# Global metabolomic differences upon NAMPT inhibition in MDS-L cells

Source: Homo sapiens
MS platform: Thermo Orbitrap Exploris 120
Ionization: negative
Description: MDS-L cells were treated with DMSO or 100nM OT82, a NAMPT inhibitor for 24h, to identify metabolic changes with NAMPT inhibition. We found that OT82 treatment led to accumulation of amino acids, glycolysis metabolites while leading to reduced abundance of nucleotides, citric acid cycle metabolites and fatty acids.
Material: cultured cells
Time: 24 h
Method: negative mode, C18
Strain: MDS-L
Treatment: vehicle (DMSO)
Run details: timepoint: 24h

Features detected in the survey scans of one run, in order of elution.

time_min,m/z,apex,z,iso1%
3.40,445.239,3.3e4,-,-
3.40,257.067,2.9e4,-,-
3.40,124.002,5.0e4,-,-
3.40,469.284,3.4e4,-,-
3.40,315.109,3.0e4,-,-
3.41,259.865,2.8e4,-,-
3.41,96.020,4.1e4,-,-
3.41,115.950,4.0e4,-,-
3.41,75.009,3.6e4,-,-
3.41,116.965,3.1e4,-,-
3.41,351.221,3.7e4,-,-
3.42,160.911,4.4e4,-,-
3.42,392.317,4.0e4,-,-
3.42,399.975,4.0e4,-,-
3.42,257.176,4.0e4,-,-
3.42,536.406,3.8e4,-,-
3.42,302.073,3.0e4,-,-
3.42,239.060,3.0e4,-,-
3.42,836.540,2.9e4,-,-
3.42,120.032,1.9e5,-,-
3.42,354.204,4.9e4,-,-
3.42,407.266,4.7e4,-,-
3.42,80.002,4.2e4,-,-
3.42,141.924,3.9e4,-,-
3.42,344.174,3.7e4,-,-
3.42,116.895,3.3e4,-,-
3.42,220.968,3.1e4,-,-
3.43,116.964,5.4e4,-,-
3.43,453.271,4.9e4,-,-
3.43,163.912,3.5e4,-,-
3.43,162.866,2.8e4,-,-
3.43,283.082,2.8e4,-,-
3.43,84.009,2.8e4,-,-
3.43,207.012,3.5e4,-,-
3.43,473.283,3.3e4,-,-
3.44,118.918,3.2e4,-,-
3.44,120.931,2.8e4,-,-
3.44,840.575,4.2e4,-,-
3.44,210.044,3.3e4,-,-
3.44,223.020,3.3e4,-,-
3.44,211.134,3.2e4,-,-
3.44,166.023,2.8e4,-,-
3.45,367.215,6.5e4,-,-
3.45,377.300,5.5e4,-,-
3.45,279.164,4.4e4,-,-
3.45,702.597,5.3e4,-,-
3.45,285.098,4.1e4,-,-
3.45,888.569,3.4e4,-,-
3.45,116.909,3.2e4,-,-
3.45,417.211,3.1e4,-,-
3.45,157.872,3.0e4,-,-
3.45,185.028,3.0e4,-,-
3.45,677.449,2.9e4,-,-
3.45,371.138,2.8e4,-,-
3.45,348.203,2.8e4,-,-
3.46,594.376,8.2e4,-,-
3.46,367.270,4.5e4,-,-
3.46,243.160,3.4e4,-,-
3.46,203.074,3.1e4,-,-
3.46,116.895,3.1e4,-,-
3.46,159.919,5.1e4,-,-
3.46,217.108,3.9e4,-,-
3.46,231.051,3.6e4,-,-
3.46,229.145,2.8e4,-,-
3.47,147.019,5.4e4,-,-
3.47,625.560,4.8e4,-,-
3.47,136.991,4.5e4,-,-
3.47,158.912,4.3e4,-,-
3.47,181.014,3.5e4,-,-
3.47,767.543,3.0e4,-,-
3.47,113.024,2.8e4,-,-
3.47,157.886,4.2e4,-,-
3.47,156.912,4.0e4,-,-
3.47,271.082,3.8e4,-,-
3.47,119.024,3.8e4,-,-
3.47,795.550,3.5e4,-,-
3.47,155.071,3.2e4,-,-
3.48,116.972,1.2e5,-,-
3.48,441.253,3.9e4,-,-
3.48,116.946,3.4e4,-,-
3.48,407.265,2.8e4,-,-
3.48,511.248,4.8e4,-,-
3.48,189.077,4.2e4,-,-
3.48,116.947,3.2e4,-,-
3.49,677.550,8.3e4,-,-
3.49,126.905,4.9e4,-,-
3.49,182.989,4.0e4,-,-
3.49,679.547,3.7e4,-,-
3.49,470.261,3.4e4,-,-
3.49,450.297,3.2e4,-,-
3.49,275.114,3.2e4,-,-
3.49,804.576,2.8e4,-,-
3.49,446.170,5.8e4,-,-
3.49,163.040,5.6e4,-,-
3.49,128.942,4.4e4,-,-
3.49,171.831,4.1e4,-,-
3.49,113.061,3.6e4,-,-
3.49,116.948,3.6e4,-,-
3.50,369.301,7.4e4,-,-
3.50,385.311,5.1e4,-,-
3.50,66.018,5.1e4,-,-
3.50,487.268,4.2e4,-,-
3.50,169.087,3.4e4,-,-
3.50,227.129,3.3e4,-,-
3.50,137.024,3.3e4,-,-
3.50,269.212,3.3e4,-,-
3.50,443.141,2.8e4,-,-
3.50,311.981,5.0e4,-,-
3.50,98.025,4.7e4,-,-
3.50,215.129,3.1e4,-,-
3.50,313.129,3.0e4,-,-
3.50,121.039,2.9e4,-,-
3.50,570.331,4.4e4,-,-
3.50,199.170,4.2e4,-,-
3.50,551.363,3.2e4,-,-
3.50,129.976,3.1e4,-,-
3.50,116.963,3.0e4,-,-
3.50,422.328,2.9e4,-,-
3.50,241.996,2.9e4,-,-
3.51,118.016,8.2e4,-,-
3.51,116.912,4.1e4,-,-
3.51,247.082,3.0e4,-,-
3.51,222.121,3.7e4,-,-
3.52,615.360,4.0e4,-,-
3.52,116.951,3.8e4,-,-
3.52,302.073,3.7e4,-,-
3.52,269.103,3.0e4,-,-
3.52,215.033,2.9e4,-,-
3.52,179.056,3.2e4,-,-
3.53,99.926,3.4e5,-,-
3.53,257.139,3.6e4,-,-
3.53,116.953,2.9e4,-,-
3.54,71.014,3.9e4,-,-
3.54,243.917,3.1e4,-,-
3.54,307.095,3.0e4,-,-
3.54,473.282,2.9e4,-,-
3.54,184.916,2.8e4,-,-
3.54,116.972,8.6e4,-,-
3.54,113.989,5.5e4,-,-
3.54,182.989,4.1e4,-,-
3.54,273.075,3.8e4,-,-
3.54,173.118,3.4e4,-,-
3.54,249.078,3.0e4,-,-
3.54,614.564,2.8e4,-,-
3.54,197.022,2.8e4,-,-
3.55,248.582,7.1e4,-,-
3.55,861.549,5.0e4,-,-
3.55,653.459,4.9e4,-,-
3.55,367.269,4.7e4,-,-
3.55,786.529,4.0e4,-,-
3.55,402.270,3.7e4,-,-
3.55,116.909,3.6e4,-,-
3.55,201.040,3.2e4,-,-
3.55,229.145,3.1e4,-,-
3.55,223.798,2.9e4,-,-
3.55,179.035,4.9e4,-,-
3.55,189.077,3.5e4,-,-
3.55,68.002,3.2e4,-,-
3.55,120.931,2.8e4,-,-
3.55,426.314,7.4e4,-,-
3.55,138.020,3.5e4,-,-
3.55,403.289,3.4e4,-,-
3.55,437.347,3.3e4,-,-
3.55,618.485,3.3e4,-,-
3.55,128.933,3.3e4,-,-
3.56,678.552,5.2e4,-,-
3.56,345.155,3.6e4,-,-
3.56,597.368,3.0e4,-,-
3.56,79.957,2.9e4,-,-
3.56,223.020,4.8e4,-,-
3.56,162.866,4.7e4,-,-
3.56,128.942,3.8e4,-,-
3.56,428.312,3.2e4,-,-
3.56,239.092,3.0e4,-,-
3.56,155.035,2.8e4,-,-
3.57,116.972,1.1e5,-,-
3.57,116.944,5.5e4,-,-
3.57,221.067,4.3e4,-,-
3.57,835.533,3.6e4,-,-
3.57,157.886,3.3e4,-,-
3.57,211.061,3.2e4,-,-
3.57,92.928,7.6e4,-,-
3.57,137.987,3.6e4,-,-
3.58,171.832,4.4e4,-,-
3.58,348.203,3.7e4,-,-
3.58,136.026,3.2e4,-,-
3.58,145.039,3.1e4,-,-
3.58,171.832,5.7e4,-,-
3.58,130.957,3.9e4,-,-
3.58,122.976,3.5e4,-,-
3.58,113.024,3.3e4,-,-
3.58,888.569,3.1e4,-,-
3.59,99.926,3.5e5,-,-
3.59,196.028,4.6e4,-,-
3.59,719.487,3.5e4,-,-
3.59,233.103,3.1e4,-,-
3.59,96.020,3.1e4,-,-
3.59,211.988,3.0e4,-,-
3.59,343.177,2.9e4,-,-
3.59,121.030,1.1e5,-,-
